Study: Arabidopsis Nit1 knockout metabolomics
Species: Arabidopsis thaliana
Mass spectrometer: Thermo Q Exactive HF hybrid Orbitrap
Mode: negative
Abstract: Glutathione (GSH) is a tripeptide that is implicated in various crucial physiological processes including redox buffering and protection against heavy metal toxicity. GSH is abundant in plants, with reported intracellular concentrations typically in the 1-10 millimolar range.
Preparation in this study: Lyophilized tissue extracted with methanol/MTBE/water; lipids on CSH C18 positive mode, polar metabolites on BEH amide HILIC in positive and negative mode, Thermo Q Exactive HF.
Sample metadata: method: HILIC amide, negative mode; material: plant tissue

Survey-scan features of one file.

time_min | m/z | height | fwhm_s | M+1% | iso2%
1.43 | 293.044 | 3.3e5 | 3 | - | -
1.43 | 126.904 | 3.1e5 | 7 | - | -
1.44 | 98.024 | 9.0e5 | 2 | - | -
1.44 | 165.022 | 4.7e5 | 4 | - | -
1.44 | 142.998 | 1.9e6 | 3 | 5 | -
1.44 | 173.008 | 1.5e6 | 3 | 7 | 2
1.44 | 340.118 | 6.2e5 | 3 | 11 | -
1.44 | 112.987 | 3.5e5 | 3 | - | -
1.44 | 251.992 | 3.5e5 | 3 | 7 | 33
1.44 | 236.005 | 3.1e5 | 10 | 7 | -
1.44 | 216.015 | 2.7e5 | 3 | 8 | -
1.44 | 279.011 | 2.7e5 | 3 | 11 | -
1.45 | 277.123 | 1.1e6 | 3 | 12 | 5
1.45 | 239.031 | 8.8e5 | 3 | 10 | -
1.45 | 313.100 | 7.0e5 | 3 | 10 | 37
1.45 | 302.027 | 3.1e5 | 3 | 12 | -
1.46 | 61.987 | 2.6e6 | 2 | - | -
1.47 | 115.920 | 8.4e5 | 4 | - | -
1.48 | 100.932 | 3.2e6 | 13 | - | -
1.48 | 116.927 | 8.8e5 | 16 | - | -
1.48 | 157.050 | 6.6e5 | 5 | - | -
1.48 | 99.925 | 2.7e5 | 12 | - | -
1.48 | 144.922 | 9.4e5 | 5 | - | -
1.48 | 101.933 | 3.8e5 | 10 | - | -
1.50 | 117.055 | 4.5e6 | 3 | 6 | 1
1.50 | 223.022 | 2.8e5 | 4 | 12 | -
1.51 | 138.055 | 3.2e5 | 5 | - | -
1.52 | 178.036 | 2.0e6 | 2 | 7 | 10
1.52 | 144.922 | 8.8e5 | 2 | - | -
1.52 | 257.819 | 7.3e5 | 12 | - | -
1.52 | 255.822 | 7.1e5 | 12 | - | -
1.52 | 162.838 | 6.2e5 | 7 | - | -
1.52 | 208.985 | 4.6e5 | 13 | - | -
1.52 | 126.952 | 2.9e5 | 2 | - | -
1.53 | 128.034 | 2.0e6 | 10 | - | -
1.53 | 144.045 | 8.4e5 | 3 | 8 | -
1.53 | 101.023 | 5.1e5 | 14 | - | -
1.53 | 165.018 | 3.6e5 | 6 | 11 | -
1.53 | 173.081 | 3.3e5 | 5 | 9 | -
1.54 | 173.020 | 6.0e5 | 4 | 6 | -
1.55 | 99.044 | 6.3e5 | 2 | 5 | -
1.55 | 143.034 | 4.6e5 | 3 | 8 | -
1.56 | 137.023 | 6.3e5 | 3 | 8 | -
1.57 | 129.018 | 8.8e5 | 5 | - | -
1.57 | 84.950 | 7.0e5 | 2 | - | -
1.57 | 115.920 | 6.2e5 | 7 | - | -
1.57 | 145.050 | 5.3e5 | 3 | - | -
1.57 | 139.050 | 4.9e5 | 2 | - | -
1.57 | 82.953 | 2.0e6 | 5 | - | -
1.57 | 161.045 | 6.9e5 | 4 | 7 | -
1.59 | 164.020 | 4.1e5 | 3 | - | -
1.61 | 128.034 | 1.9e6 | 4 | - | -
1.61 | 129.018 | 1.2e6 | 3 | - | -
1.61 | 84.950 | 1.2e6 | 3 | - | -
1.61 | 72.992 | 3.2e5 | 4 | - | -
1.62 | 205.035 | 6.2e5 | 23 | - | -
1.62 | 184.061 | 2.8e6 | 4 | 9 | -
1.62 | 83.024 | 8.3e5 | 8 | 4 | -
1.62 | 315.030 | 3.3e5 | 4 | 22 | -
1.62 | 89.023 | 2.9e5 | 16 | - | -
1.63 | 82.953 | 3.4e6 | 9 | - | -
1.63 | 84.950 | 1.4e6 | 7 | - | -
1.63 | 129.018 | 1.3e6 | 2 | - | -
1.66 | 136.862 | 2.0e6 | 3 | - | -
1.66 | 169.833 | 9.1e5 | 3 | - | -
1.66 | 180.923 | 7.0e5 | 3 | - | -
1.66 | 232.764 | 6.9e5 | 2 | - | -
1.66 | 98.906 | 6.7e5 | 3 | - | -
1.66 | 182.921 | 5.2e5 | 3 | - | -
1.66 | 234.761 | 4.6e5 | 2 | - | -
1.66 | 171.831 | 4.6e5 | 4 | - | -
1.66 | 230.766 | 3.8e5 | 2 | - | -
1.66 | 155.873 | 3.8e5 | 4 | - | -
1.66 | 108.934 | 3.2e5 | 2 | - | -
1.66 | 138.859 | 2.7e5 | 3 | - | -
1.66 | 167.836 | 8.0e5 | 3 | - | -
1.66 | 186.113 | 6.2e5 | 19 | 10 | -
1.66 | 285.019 | 3.4e5 | 5 | 13 | -
1.67 | 61.987 | 3.0e6 | 4 | - | -
1.67 | 115.003 | 2.6e6 | 17 | 5 | 1
1.67 | 159.065 | 1.3e6 | 2 | 9 | -
1.67 | 73.028 | 6.4e5 | 2 | - | -
1.67 | 178.017 | 4.3e5 | 6 | 6 | -
1.68 | 128.034 | 1.9e6 | 4 | - | -
1.68 | 175.024 | 1.6e6 | 6 | 6 | -
1.68 | 267.028 | 6.8e5 | 5 | 11 | 32
1.68 | 71.013 | 4.8e5 | 21 | - | -
1.69 | 297.138 | 7.4e5 | 11 | 13 | 5
1.69 | 171.011 | 3.6e5 | 9 | - | -
1.69 | 93.045 | 2.7e5 | 5 | - | -
1.70 | 137.035 | 1.6e6 | 6 | 7 | -
1.70 | 197.807 | 1.5e6 | 29 | 3 | 45
1.70 | 165.030 | 3.3e5 | 3 | - | -
1.71 | 207.051 | 1.1e6 | 4 | 8 | 2
1.71 | 197.022 | 2.7e5 | 13 | 5 | 33
1.72 | 128.034 | 2.1e6 | 3 | - | -
1.72 | 320.078 | 6.0e5 | 5 | 16 | -
1.72 | 101.023 | 4.2e5 | 2 | - | -
1.72 | 260.057 | 2.8e5 | 5 | 20 | -
1.72 | 288.055 | 2.7e5 | 5 | - | -
1.73 | 61.987 | 3.5e6 | 3 | - | -
1.73 | 144.922 | 6.5e5 | 3 | - | -
1.73 | 179.055 | 3.5e5 | 12 | 7 | -
1.75 | 196.025 | 1.2e6 | 3 | 8 | -
1.75 | 103.039 | 1.3e6 | 2 | - | -
1.75 | 116.927 | 6.7e5 | 16 | - | -
1.75 | 152.034 | 3.3e5 | 11 | 8 | -
1.76 | 144.922 | 7.0e5 | 13 | - | -
1.76 | 115.920 | 5.6e5 | 6 | - | -
1.77 | 128.034 | 2.1e6 | 10 | - | -
1.77 | 323.135 | 3.3e5 | 4 | 13 | -
1.77 | 389.125 | 2.8e5 | 7 | 23 | -
1.79 | 171.066 | 3.9e5 | 4 | 9 | -
1.82 | 160.841 | 7.8e5 | 16 | 4 | 96
1.82 | 223.036 | 5.7e5 | 5 | 11 | -
1.82 | 208.985 | 5.2e5 | 14 | - | -
1.83 | 61.987 | 3.9e6 | 2 | - | -
1.83 | 237.062 | 2.7e6 | 12 | 9 | 3
1.83 | 227.033 | 2.1e6 | 8 | 8 | 31
1.83 | 159.029 | 1.3e6 | 8 | 7 | -
1.83 | 191.056 | 1.2e6 | 8 | 7 | -
1.83 | 195.810 | 1.2e6 | 29 | - | -
1.83 | 219.014 | 1.0e6 | 31 | 8 | -
1.83 | 255.822 | 7.6e5 | 15 | - | -
1.83 | 257.819 | 7.2e5 | 15 | - | -
1.83 | 173.008 | 5.7e5 | 17 | - | -
1.83 | 142.998 | 4.9e5 | 11 | 6 | -
1.83 | 241.072 | 3.3e5 | 6 | 16 | -
1.83 | 551.178 | 3.0e5 | 12 | 28 | -
1.83 | 141.018 | 2.8e5 | 9 | 9 | -
1.83 | 99.008 | 6.7e5 | 13 | 5 | -
1.84 | 61.987 | 4.0e6 | 3 | - | -
1.84 | 115.920 | 4.9e5 | 9 | - | -
1.84 | 89.023 | 3.2e5 | 17 | - | -
1.85 | 101.023 | 4.3e5 | 4 | - | -
1.85 | 255.028 | 4.2e5 | 4 | 8 | 32
1.88 | 110.975 | 1.3e6 | 3 | - | -
1.88 | 111.008 | 4.7e5 | 9 | 7 | -
1.88 | 162.838 | 7.5e5 | 4 | - | -
1.89 | 183.006 | 2.3e6 | 3 | 6 | 35
1.89 | 299.090 | 5.7e5 | 3 | 12 | 35
1.90 | 147.029 | 3.1e6 | 4 | 6 | 1
1.90 | 193.035 | 3.0e6 | 7 | 7 | 5
1.90 | 415.198 | 1.1e6 | 4 | 25 | -
1.90 | 165.018 | 4.7e5 | 11 | 10 | -
1.92 | 187.860 | 1.1e6 | 3 | - | -
1.92 | 189.857 | 7.4e5 | 3 | - | -
1.92 | 309.119 | 2.0e6 | 5 | 14 | 2
1.93 | 214.880 | 2.6e6 | 4 | 3 | 31
1.93 | 432.188 | 8.8e5 | 3 | 18 | 3
1.93 | 236.005 | 6.8e5 | 13 | - | -
1.93 | 168.886 | 3.8e5 | 4 | - | -
1.93 | 224.827 | 3.4e5 | 3 | - | -
1.93 | 222.830 | 3.4e5 | 3 | - | -
1.94 | 63.991 | 5.6e5 | 2 | - | -
1.94 | 110.975 | 4.3e5 | 4 | - | -
1.95 | 326.110 | 1.6e6 | 4 | 12 | 2
1.95 | 221.874 | 5.7e5 | 5 | - | -
1.95 | 301.120 | 2.4e6 | 5 | 19 | -
1.95 | 294.047 | 8.1e5 | 5 | 10 | -
1.95 | 134.894 | 4.6e5 | 7 | - | -
1.95 | 223.872 | 3.9e5 | 5 | - | -
1.95 | 444.079 | 3.4e5 | 5 | - | -
1.97 | 161.913 | 1.3e6 | 3 | - | -
1.98 | 63.991 | 1.6e6 | 2 | - | -
1.98 | 91.002 | 1.6e6 | 22 | - | -
1.98 | 210.025 | 1.4e6 | 10 | 8 | -
1.98 | 248.922 | 5.5e5 | 10 | - | -
1.99 | 191.019 | 3.1e5 | 24 | - | -
2.02 | 463.146 | 2.5e6 | 6 | 19 | -
2.02 | 852.259 | 1.2e6 | 7 | 33 | -
2.02 | 460.074 | 5.2e5 | 6 | 12 | -
2.02 | 462.144 | 3.9e5 | 2 | - | -
2.02 | 448.146 | 3.7e5 | 5 | - | -
2.02 | 145.050 | 5.2e5 | 3 | - | -
2.05 | 360.094 | 1.3e6 | 5 | - | -
2.05 | 415.198 | 3.9e5 | 5 | - | -
2.06 | 464.178 | 3.2e5 | 3 | - | -
2.07 | 151.006 | 6.5e5 | 3 | - | -
2.07 | 345.021 | 3.7e5 | 4 | - | -
2.09 | 482.142 | 8.5e5 | 6 | - | -
2.09 | 502.158 | 3.2e5 | 3 | - | -
2.09 | 155.873 | 3.1e5 | 5 | - | -
2.09 | 369.094 | 3.0e5 | 3 | - | -
2.09 | 62.984 | 2.4e6 | 6 | - | -
2.09 | 110.975 | 4.7e5 | 8 | - | -
2.09 | 303.887 | 4.5e5 | 5 | - | -
2.10 | 213.916 | 4.3e5 | 7 | - | -
2.11 | 430.172 | 1.9e6 | 3 | 17 | -
2.11 | 446.167 | 9.6e5 | 3 | - | -
2.11 | 446.131 | 8.3e5 | 5 | - | -
2.11 | 254.015 | 5.0e5 | 13 | - | -
2.11 | 398.109 | 4.2e5 | 3 | - | -
2.11 | 242.900 | 3.8e5 | 14 | - | -
2.11 | 282.047 | 2.7e5 | 4 | - | -
2.12 | 115.920 | 5.1e5 | 12 | - | -
2.12 | 239.092 | 5.1e5 | 2 | - | -
2.12 | 61.397 | 5.1e5 | 3 | - | -
2.12 | 299.892 | 4.3e5 | 13 | - | -
2.12 | 103.919 | 3.0e5 | 3 | - | -
2.16 | 112.045 | 1.7e6 | 5 | - | -
2.16 | 112.297 | 2.8e5 | 5 | - | -
2.16 | 61.395 | 9.0e5 | 4 | - | -
2.18 | 346.078 | 3.2e6 | 5 | 16 | -
2.18 | 147.029 | 1.5e6 | 8 | - | -
2.18 | 112.048 | 6.6e5 | 5 | - | -
2.19 | 329.088 | 4.8e5 | 4 | - | -
2.19 | 89.023 | 4.9e5 | 4 | - | -
2.20 | 186.905 | 4.3e6 | 6 | - | -
2.20 | 248.894 | 3.5e6 | 5 | - | -
2.20 | 159.886 | 2.6e6 | 6 | - | -
2.20 | 250.892 | 1.6e6 | 5 | - | -
2.20 | 161.884 | 1.6e6 | 13 | - | -
2.20 | 587.247 | 1.2e6 | 6 | 38 | -
2.20 | 359.078 | 7.5e5 | 5 | - | -
2.20 | 163.881 | 3.8e5 | 3 | - | -
2.21 | 188.903 | 1.8e6 | 6 | - | -
2.21 | 61.396 | 8.7e5 | 5 | - | -
2.21 | 415.198 | 3.7e5 | 4 | - | -
2.23 | 444.079 | 3.6e5 | 12 | - | -
2.23 | 383.074 | 3.5e5 | 5 | - | -
2.23 | 87.007 | 7.9e5 | 6 | - | -
2.25 | 410.167 | 7.0e5 | 4 | - | -
2.25 | 381.083 | 5.9e5 | 3 | - | -
2.25 | 326.110 | 4.8e5 | 3 | - | -
2.25 | 84.008 | 4.1e5 | 6 | - | -
2.26 | 174.040 | 1.6e6 | 12 | - | -
2.26 | 237.036 | 1.0e6 | 8 | - | -
2.26 | 200.020 | 6.0e5 | 5 | - | -
2.26 | 61.580 | 7.6e5 | 4 | - | -
2.26 | 236.005 | 5.5e5 | 2 | - | -
2.29 | 62.585 | 9.8e5 | 18 | - | -
2.29 | 61.398 | 9.4e5 | 6 | - | -
2.29 | 62.397 | 7.5e5 | 6 | - | -
2.29 | 61.581 | 7.4e5 | 4 | - | -
2.30 | 397.108 | 8.1e5 | 3 | - | -
2.31 | 159.918 | 4.0e5 | 2 | - | -
2.32 | 448.110 | 1.1e6 | 6 | 21 | -
2.32 | 173.008 | 5.4e5 | 2 | - | -
2.32 | 364.115 | 4.2e5 | 2 | - | -
2.32 | 193.910 | 3.9e5 | 12 | - | -
2.33 | 62.991 | 1.8e6 | 17 | - | -
2.34 | 61.725 | 2.7e5 | 7 | - | -
2.36 | 304.079 | 1.5e6 | 3 | - | -
2.36 | 412.082 | 4.0e5 | 8 | - | -
2.38 | 293.167 | 6.9e5 | 3 | - | -
2.38 | 242.899 | 6.2e5 | 4 | - | -
2.39 | 424.136 | 1.5e6 | 5 | - | -
2.39 | 61.399 | 9.9e5 | 4 | - | -
2.39 | 213.916 | 9.4e5 | 8 | - | -
2.39 | 286.897 | 8.3e5 | 7 | - | -
2.40 | 406.099 | 5.2e5 | 3 | - | -
2.40 | 159.918 | 2.7e5 | 8 | - | -
2.41 | 62.250 | 5.8e5 | 7 | - | -
2.41 | 399.105 | 1.3e6 | 4 | - | -
2.41 | 182.045 | 1.3e6 | 8 | - | -
2.41 | 448.110 | 9.1e5 | 4 | - | -
2.41 | 446.167 | 7.9e5 | 3 | - | -
2.41 | 282.902 | 7.8e5 | 4 | - | -
2.41 | 61.725 | 6.5e5 | 8 | - | -
2.41 | 173.008 | 5.9e5 | 2 | - | -
2.41 | 360.094 | 4.9e5 | 2 | - | -
2.41 | 488.178 | 4.5e5 | 3 | - | -
2.42 | 265.912 | 1.2e6 | 6 | - | -
2.45 | 61.594 | 2.8e5 | 3 | - | -
2.46 | 480.136 | 3.4e6 | 8 | 23 | -
2.47 | 432.188 | 1.8e6 | 5 | 15 | -
2.49 | 62.584 | 8.9e5 | 2 | - | -
2.50 | 162.913 | 6.1e5 | 4 | - | -
2.51 | 61.580 | 7.8e5 | 2 | - | -
2.51 | 61.400 | 6.0e5 | 7 | - | -
2.52 | 110.975 | 2.8e5 | 6 | - | -
2.53 | 425.069 | 3.7e6 | 9 | 20 | -
2.53 | 263.016 | 1.7e6 | 8 | - | -
2.53 | 61.395 | 1.7e6 | 6 | - | -
2.53 | 346.078 | 1.5e6 | 6 | - | -
2.53 | 304.079 | 8.5e5 | 3 | - | -
2.54 | 304.246 | 2.7e5 | 7 | - | -
2.56 | 415.100 | 1.1e6 | 4 | - | -
2.56 | 247.892 | 5.0e5 | 5 | - | -
2.56 | 60.474 | 3.6e5 | 35 | - | -
2.56 | 431.193 | 2.8e5 | 4 | - | -
2.56 | 269.907 | 3.0e6 | 5 | - | -
2.56 | 239.904 | 2.0e6 | 65 | - | -
2.56 | 195.052 | 1.4e6 | 3 | - | -
2.56 | 282.902 | 7.6e5 | 2 | - | -
2.56 | 149.912 | 6.5e5 | 3 | - | -
2.56 | 112.046 | 4.5e5 | 4 | - | -
2.57 | 62.588 | 1.8e6 | 4 | - | -
2.57 | 265.912 | 1.2e6 | 8 | - | -
2.57 | 116.927 | 8.4e5 | 3 | - | -
2.58 | 362.073 | 2.2e6 | 6 | - | -
2.58 | 286.897 | 8.0e5 | 3 | - | -
2.61 | 115.920 | 5.5e5 | 2 | - | -
2.62 | 432.188 | 1.8e6 | 5 | - | -
2.62 | 182.045 | 7.8e5 | 6 | - | -
2.62 | 447.130 | 5.2e5 | 2 | - | -
2.62 | 420.152 | 1.6e6 | 5 | - | -
2.63 | 62.587 | 1.7e6 | 9 | - | -
2.65 | 193.910 | 2.7e5 | 16 | - | -
2.66 | 303.887 | 1.4e6 | 8 | - | -
2.66 | 61.397 | 1.3e6 | 5 | - | -
2.66 | 265.912 | 1.2e6 | 5 | - | -
2.66 | 100.932 | 6.6e5 | 3 | - | -
2.67 | 282.902 | 8.3e5 | 5 | - | -
2.68 | 61.580 | 1.2e6 | 4 | - | -
2.68 | 62.398 | 1.2e6 | 5 | - | -
2.69 | 60.474 | 2.8e5 | 13 | - | -
2.70 | 62.587 | 1.8e6 | 3 | - | -
2.73 | 110.975 | 2.9e5 | 11 | - | -
2.74 | 200.020 | 7.2e5 | 3 | - | -
2.74 | 286.897 | 5.0e5 | 12 | - | -
2.75 | 446.167 | 1.4e6 | 4 | - | -
2.75 | 396.105 | 1.1e6 | 3 | - | -
2.75 | 449.187 | 7.7e5 | 2 | - | -
2.76 | 324.057 | 1.1e6 | 6 | - | -
2.76 | 282.902 | 8.0e5 | 4 | - | -
2.77 | 265.912 | 1.3e6 | 3 | - | -
2.77 | 162.913 | 6.5e5 | 4 | - | -
2.80 | 175.024 | 2.5e6 | 9 | - | -
2.80 | 415.049 | 1.3e6 | 6 | - | -
2.84 | 62.587 | 2.0e6 | 9 | - | -
2.85 | 62.399 | 6.8e5 | 6 | - | -
2.89 | 61.395 | 1.9e6 | 9 | - | -
2.92 | 162.939 | 4.4e6 | 35 | - | -
2.92 | 385.114 | 3.6e6 | 4 | 19 | -
2.92 | 269.907 | 2.6e6 | 10 | - | -
2.92 | 112.027 | 1.8e6 | 7 | - | -
2.92 | 112.030 | 1.0e6 | 4 | - | -
2.92 | 642.206 | 6.1e5 | 6 | - | -
2.92 | 345.047 | 3.4e5 | 6 | - | -
2.92 | 60.474 | 3.1e5 | 5 | - | -
2.93 | 197.906 | 5.7e5 | 4 | - | -
2.93 | 247.892 | 5.6e5 | 2 | - | -
2.93 | 217.035 | 3.6e5 | 3 | - | -
2.93 | 464.105 | 3.4e5 | 3 | - | -
2.95 | 582.183 | 6.4e5 | 5 | - | -
2.95 | 200.020 | 5.8e5 | 2 | - | -
2.95 | 299.893 | 3.7e5 | 5 | - | -
2.95 | 182.045 | 3.1e5 | 3 | - | -
2.96 | 193.910 | 6.8e5 | 10 | - | -
2.97 | 277.104 | 3.0e5 | 5 | - | -
3.03 | 61.395 | 2.2e6 | 14 | - | -
3.03 | 62.587 | 2.1e6 | 13 | - | -
3.03 | 247.892 | 5.0e5 | 18 | - | -
3.07 | 240.902 | 2.8e6 | 4 | - | -
3.07 | 197.906 | 7.5e5 | 2 | - | -
3.07 | 62.388 | 5.2e5 | 6 | - | -
3.07 | 299.892 | 3.3e5 | 4 | - | -
3.07 | 269.907 | 3.4e6 | 4 | - | -
3.07 | 237.140 | 2.0e6 | 3 | - | -
3.09 | 560.275 | 2.5e6 | 3 | - | -
3.09 | 62.588 | 2.4e6 | 5 | - | -
3.10 | 229.081 | 7.3e5 | 3 | - | -
3.12 | 103.919 | 2.3e6 | 22 | - | -
3.12 | 303.887 | 1.4e6 | 12 | - | -
3.12 | 240.036 | 1.1e6 | 5 | - | -
3.12 | 230.088 | 7.9e5 | 4 | - | -
3.12 | 162.913 | 7.3e5 | 3 | - | -
3.12 | 182.045 | 3.2e5 | 5 | - | -
3.12 | 200.020 | 3.6e5 | 8 | - | -
3.14 | 100.932 | 7.9e5 | 6 | - | -
3.14 | 193.910 | 6.7e5 | 3 | - | -
3.15 | 464.177 | 9.8e5 | 3 | - | -
3.15 | 115.920 | 8.7e5 | 5 | - | -
3.15 | 144.922 | 3.4e5 | 4 | - | -
3.17 | 282.902 | 1.1e6 | 4 | - | -
3.17 | 265.912 | 1.1e6 | 6 | - | -
3.17 | 450.115 | 8.4e5 | 3 | - | -
3.17 | 116.927 | 6.8e5 | 9 | - | -
3.17 | 91.002 | 3.6e5 | 8 | - | -
3.17 | 304.246 | 3.5e5 | 3 | - | -
3.18 | 186.905 | 1.7e6 | 6 | - | -
3.18 | 425.069 | 9.6e5 | 6 | - | -
3.18 | 203.019 | 6.8e5 | 2 | - | -
3.21 | 175.024 | 2.2e6 | 5 | - | -
3.21 | 470.131 | 6.0e5 | 2 | - | -
3.25 | 62.387 | 3.4e5 | 8 | - | -
3.27 | 334.011 | 2.9e5 | 4 | - | -
3.30 | 61.395 | 2.3e6 | 9 | - | -
3.33 | 211.024 | 2.6e6 | 6 | - | -
3.34 | 212.075 | 7.3e5 | 4 | - | -
3.34 | 115.919 | 3.2e5 | 6 | - | -
3.34 | 263.016 | 1.3e6 | 3 | - | -
3.34 | 61.590 | 3.4e5 | 6 | - | -
3.36 | 175.024 | 1.4e6 | 4 | - | -
3.36 | 186.905 | 1.3e6 | 3 | - | -
3.36 | 385.114 | 1.2e6 | 3 | - | -
3.36 | 416.084 | 1.1e6 | 2 | - | -
3.36 | 112.027 | 8.0e5 | 7 | - | -
3.36 | 345.047 | 3.7e5 | 7 | - | -
3.36 | 197.906 | 1.4e6 | 7 | - | -
3.36 | 182.045 | 9.1e5 | 8 | - | -
3.36 | 188.903 | 6.9e5 | 6 | - | -
3.38 | 242.899 | 3.9e5 | 5 | - | -
3.40 | 62.388 | 4.1e5 | 9 | - | -
3.41 | 451.118 | 6.9e5 | 2 | - | -
3.42 | 62.588 | 2.3e6 | 7 | - | -
3.43 | 353.087 | 7.5e5 | 3 | - | -
3.43 | 115.920 | 3.1e5 | 3 | - | -
